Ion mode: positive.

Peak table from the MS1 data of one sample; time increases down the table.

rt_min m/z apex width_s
16.19 520.468 2.3e1 6
16.19 339.335 1.9e1 6
16.19 665.424 1.9e1 11
16.19 436.358 1.7e1 5
16.20 676.652 5.7e1 4
16.20 619.572 4.8e1 10
16.20 637.616 4.5e1 15
16.20 690.669 4.2e1 7
16.20 659.611 3.9e1 7
16.20 861.462 2.5e1 8
16.20 751.496 2.2e1 4
16.20 223.987 2.1e1 12
16.20 740.655 1.6e1 7
16.20 273.157 1.5e1 6
16.20 453.775 9.9e0 2
16.21 646.600 5.2e1 17
16.21 577.525 3.9e1 5
16.21 547.474 2.7e1 3
16.21 408.350 2.0e1 7
16.21 440.345 1.5e1 5
16.21 102.092 9.1e0 3
16.22 664.659 5.5e1 10
16.22 603.542 4.1e1 9
16.22 526.520 4.0e1 11
16.22 567.559 3.0e1 6
16.22 313.235 2.6e1 5
16.22 480.447 2.3e1 6
16.22 415.292 1.7e1 4
16.22 756.683 1.3e1 3
16.22 694.465 1.1e1 4
16.23 143.959 4.3e1 8
16.23 549.496 3.4e1 14
16.23 438.381 1.9e1 4
16.23 424.361 1.7e1 3
16.24 576.527 5.8e1 3
16.24 678.657 4.6e1 7
16.24 623.611 4.5e1 9
16.24 536.503 4.5e1 5
16.24 182.187 3.8e1 11
16.24 561.493 2.6e1 6
16.24 518.461 1.6e1 5
16.24 554.549 5.8e1 5
16.24 579.537 4.8e1 5
16.24 688.641 3.5e1 7
16.24 560.502 3.3e1 3
16.24 534.492 3.2e1 4
16.24 531.425 2.2e1 5
16.24 730.682 2.0e1 5
16.24 702.508 1.4e1 7
16.24 753.699 9.1e0 5
16.25 607.581 5.4e1 18
16.25 692.664 4.1e1 6
16.25 573.510 3.2e1 4
16.25 665.666 3.1e1 4
16.25 542.539 2.3e1 3
16.25 112.086 1.9e1 4
16.25 495.454 1.4e1 3
16.26 538.519 5.9e1 11
16.26 649.630 3.8e1 6
16.26 512.507 2.5e1 4
16.26 558.487 2.1e1 6
16.26 547.493 1.9e1 7
16.26 485.365 1.6e1 3
16.26 186.974 1.3e1 4
16.27 635.606 3.6e1 6
16.27 631.571 3.6e1 9
16.27 569.570 3.1e1 4
16.27 484.372 2.2e1 7
16.28 522.484 3.3e1 3
16.28 140.997 2.9e1 5
16.28 653.585 2.8e1 4
16.28 182.961 2.5e1 8
16.28 675.639 2.4e1 5
16.28 243.882 2.3e1 8
16.28 927.206 2.0e1 5
16.28 541.525 1.6e1 5
16.29 550.510 5.5e1 8
16.29 621.591 5.2e1 12
16.29 614.536 4.3e1 5
16.29 591.552 4.2e1 7
16.29 674.626 3.9e1 7
16.29 657.583 3.6e1 4
16.29 563.515 3.4e1 3
16.29 663.444 2.9e1 8
16.29 546.489 2.9e1 13
16.29 691.657 2.1e1 5
16.29 498.383 1.1e1 3
16.30 616.569 4.1e1 12
16.30 581.573 3.9e1 7
16.30 496.470 3.5e1 7
16.30 534.486 3.3e1 6
16.30 560.511 2.9e1 6
16.30 575.519 2.8e1 11
16.30 102.126 2.1e1 15
16.30 752.680 1.6e1 4
16.30 555.436 1.5e1 5
16.30 524.505 4.6e1 5
16.30 602.551 4.4e1 6
16.30 633.601 3.3e1 3
16.30 525.496 2.7e1 6
16.30 627.555 2.5e1 5
16.30 671.614 2.2e1 6
16.30 597.598 2.0e1 5
16.30 681.581 2.0e1 6
16.30 170.090 1.6e1 4
16.30 105.954 1.1e1 5
16.31 676.651 4.2e1 3
16.31 551.520 3.7e1 6
16.31 628.565 3.6e1 11
16.31 112.515 1.3e1 12
16.31 186.981 1.2e1 6
16.31 818.625 9.1e0 3
16.32 647.605 3.3e1 4
16.32 656.593 3.3e1 5
16.32 672.615 3.2e1 4
16.32 687.621 3.1e1 4
16.32 498.480 2.5e1 3
16.33 600.518 4.5e1 3
16.33 652.658 4.2e1 4
16.33 574.522 4.0e1 5
16.33 690.661 3.8e1 3
16.33 182.956 1.7e1 4
16.33 282.215 1.1e1 4
16.34 596.596 4.9e1 3
16.34 560.494 3.2e1 8
16.34 542.547 2.4e1 7
16.34 440.355 1.3e1 5
16.35 660.635 4.2e1 4
16.35 686.637 3.6e1 7
16.35 537.503 3.2e1 5
16.35 679.676 2.3e1 5
16.35 541.542 1.7e1 4
16.35 422.366 1.5e1 5
16.35 928.232 1.4e1 10
16.35 630.569 5.3e1 7
16.35 562.512 4.8e1 10
16.35 633.589 4.4e1 5
16.35 659.594 3.3e1 6
16.35 336.309 3.1e1 5
16.35 520.472 3.0e1 7
16.35 703.660 2.2e1 4
16.35 526.404 1.5e1 4
16.36 638.641 5.2e1 3
16.36 643.556 3.6e1 7
16.36 401.278 2.9e1 8
16.36 143.959 2.6e1 3
16.36 473.329 2.0e1 4
16.36 741.620 1.3e1 6
16.37 569.558 3.7e1 3
16.37 510.489 3.5e1 7
16.37 682.609 2.8e1 7
16.37 573.494 2.7e1 9
16.37 102.125 2.7e1 9
16.38 579.536 5.2e1 3
16.38 146.979 4.2e1 25
16.38 702.672 3.1e1 4
16.38 478.406 1.2e1 4
16.39 927.222 1.8e1 3
16.39 717.577 1.4e1 4
16.40 660.620 5.2e1 4
16.40 652.629 5.2e1 5
16.40 663.621 4.4e1 4
16.40 673.606 3.4e1 9
16.40 100.505 2.1e1 7
16.41 607.576 5.3e1 15
16.41 664.638 4.1e1 4
16.41 706.658 4.1e1 5
16.41 533.462 2.9e1 10
16.41 103.957 2.7e1 16
16.41 139.991 2.7e1 6
16.41 429.306 2.6e1 8
16.41 685.619 1.5e1 5
16.41 596.597 5.7e1 4
16.41 146.977 4.6e1 5
16.41 525.506 2.7e1 10
16.41 693.672 2.3e1 7
16.41 424.353 2.2e1 3
16.41 140.992 1.6e1 6
16.42 563.514 3.4e1 5
16.42 690.651 3.3e1 3
16.42 537.494 2.9e1 5
16.42 556.539 2.7e1 4
16.42 927.208 2.2e1 5
16.42 655.645 1.2e1 6
16.43 674.631 4.8e1 5
16.43 508.461 2.9e1 7
16.43 738.690 1.8e1 5
16.44 678.660 5.2e1 7
16.44 538.522 4.9e1 5
16.44 619.568 4.4e1 5
16.44 621.599 4.3e1 4
16.44 182.188 4.2e1 5
16.44 562.521 4.1e1 5
16.44 700.635 3.5e1 6
16.44 656.576 3.2e1 6
16.44 112.086 2.0e1 7
16.45 624.622 5.9e1 10
16.45 554.539 5.1e1 4
16.45 646.599 5.1e1 5
16.45 577.524 4.4e1 12
